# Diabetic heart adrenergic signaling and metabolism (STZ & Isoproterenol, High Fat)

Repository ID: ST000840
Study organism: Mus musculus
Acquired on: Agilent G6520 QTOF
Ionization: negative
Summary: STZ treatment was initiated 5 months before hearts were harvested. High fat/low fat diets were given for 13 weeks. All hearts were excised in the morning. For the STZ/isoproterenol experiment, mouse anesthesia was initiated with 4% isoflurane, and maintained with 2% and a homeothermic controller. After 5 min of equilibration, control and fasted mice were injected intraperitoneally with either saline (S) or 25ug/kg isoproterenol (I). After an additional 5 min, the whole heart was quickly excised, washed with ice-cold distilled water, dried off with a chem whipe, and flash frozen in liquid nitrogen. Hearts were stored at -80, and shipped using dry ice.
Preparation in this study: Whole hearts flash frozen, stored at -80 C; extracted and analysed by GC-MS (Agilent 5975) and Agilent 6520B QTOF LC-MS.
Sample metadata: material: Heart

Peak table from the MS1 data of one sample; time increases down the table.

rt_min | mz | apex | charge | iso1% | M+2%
16.37 | 470.261 | 7.2e2 | - | - | -
16.38 | 476.334 | 7.6e2 | - | - | -
16.38 | 321.194 | 6.3e2 | - | - | -
16.38 | 499.280 | 5.7e2 | - | - | -
16.38 | 405.157 | 5.6e2 | - | - | -
16.40 | 477.267 | 8.8e2 | - | - | -
16.40 | 327.024 | 8.1e2 | - | - | -
16.40 | 102.976 | 5.8e2 | - | - | -
16.43 | 365.889 | 7.0e2 | - | - | -
16.43 | 513.290 | 6.7e2 | - | - | -
16.45 | 155.947 | 1.1e3 | - | - | -
16.45 | 290.909 | 8.1e2 | - | - | -
16.45 | 513.294 | 7.1e2 | - | - | -
16.45 | 472.254 | 5.9e2 | - | - | -
16.47 | 504.304 | 8.7e2 | - | - | -
16.47 | 311.908 | 7.8e2 | - | - | -
16.48 | 174.060 | 8.7e2 | - | - | -
16.48 | 530.323 | 7.4e2 | - | - | -
16.48 | 365.227 | 5.9e2 | - | - | -
16.50 | 195.812 | 1.1e3 | - | - | -
16.50 | 250.982 | 6.6e2 | - | - | -
16.50 | 132.869 | 6.4e2 | - | - | -
16.50 | 197.903 | 6.0e2 | - | - | -
16.50 | 321.198 | 5.9e2 | - | - | -
16.52 | 501.272 | 8.5e2 | - | - | -
16.52 | 304.168 | 5.7e2 | - | - | -
16.53 | 263.006 | 9.9e2 | - | - | -
16.53 | 432.266 | 7.1e2 | - | - | -
16.53 | 396.868 | 6.7e2 | - | - | -
16.53 | 211.930 | 6.3e2 | - | - | -
16.55 | 255.824 | 7.9e2 | - | - | -
16.55 | 637.341 | 6.1e2 | - | - | -
16.56 | 290.905 | 6.3e2 | - | - | -
16.56 | 314.908 | 5.6e2 | - | - | -
16.58 | 673.364 | 7.5e2 | - | - | -
16.58 | 448.266 | 7.3e2 | - | - | -
16.58 | 120.037 | 6.3e2 | - | - | -
16.60 | 162.839 | 1.1e3 | - | - | -
16.60 | 406.250 | 7.5e2 | - | - | -
16.60 | 505.282 | 7.5e2 | 1 | 47 | -
